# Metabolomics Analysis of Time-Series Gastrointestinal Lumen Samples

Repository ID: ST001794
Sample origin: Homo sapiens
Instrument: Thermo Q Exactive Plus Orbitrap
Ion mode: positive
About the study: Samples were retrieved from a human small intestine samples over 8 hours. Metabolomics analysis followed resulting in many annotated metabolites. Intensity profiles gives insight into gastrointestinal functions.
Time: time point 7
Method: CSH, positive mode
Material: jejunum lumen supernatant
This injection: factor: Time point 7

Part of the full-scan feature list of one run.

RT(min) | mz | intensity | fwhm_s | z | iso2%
11.98 | 126.111 | 1.1e5 | 3 | - | -
11.99 | 422.328 | 1.9e5 | 10 | - | -
11.99 | 760.824 | 1.1e5 | 6 | - | -
11.99 | 1127.066 | 1.1e5 | 2 | - | -
12.00 | 196.220 | 1.1e5 | 12 | - | -
12.00 | 130.154 | 1.1e5 | 4 | - | -
12.01 | 214.037 | 3.7e5 | 6 | - | -
12.01 | 187.058 | 2.0e5 | 19 | - | -
12.01 | 187.127 | 9.9e4 | 9 | - | -
12.02 | 214.113 | 2.3e5 | 7 | - | -
12.04 | 200.075 | 4.1e5 | 181 | - | -
12.04 | 752.730 | 3.4e5 | 1 | - | -
12.04 | 757.686 | 3.0e5 | 3 | 1 | -
12.04 | 196.160 | 1.8e5 | 6 | - | -
12.04 | 285.291 | 1.4e5 | 2 | - | -
12.04 | 196.120 | 1.2e5 | 10 | - | -
12.04 | 128.954 | 1.2e5 | 2 | - | -
12.04 | 215.036 | 9.6e4 | 10 | - | -
12.06 | 200.193 | 1.9e5 | 7 | - | -
12.06 | 166.160 | 1.2e5 | 3 | - | -
12.06 | 413.375 | 1.0e5 | 3 | - | -
12.06 | 438.350 | 2.3e5 | 16 | - | -
12.06 | 462.875 | 1.1e5 | 4 | - | -
12.06 | 600.848 | 1.1e5 | 13 | - | -
12.07 | 436.328 | 3.2e5 | 22 | - | -
12.07 | 760.828 | 2.7e5 | 3 | 1 | -
12.07 | 535.457 | 1.8e5 | 2 | - | -
12.07 | 151.097 | 1.7e5 | 5 | - | -
12.07 | 481.400 | 1.7e5 | 8 | - | -
12.07 | 341.318 | 1.6e5 | 5 | - | -
12.07 | 724.699 | 1.4e5 | 3 | - | -
12.07 | 321.261 | 1.1e5 | 13 | - | -
12.07 | 199.182 | 1.1e5 | 5 | - | -
12.08 | 172.207 | 4.2e5 | 50 | - | -
12.08 | 228.233 | 1.5e5 | 5 | - | -
12.08 | 469.331 | 1.3e5 | 7 | - | -
12.08 | 301.149 | 1.3e5 | 3 | - | -
12.09 | 214.065 | 1.7e5 | 2 | - | -
12.09 | 258.128 | 1.2e5 | 6 | - | -
12.10 | 158.063 | 1.1e5 | 6 | - | -
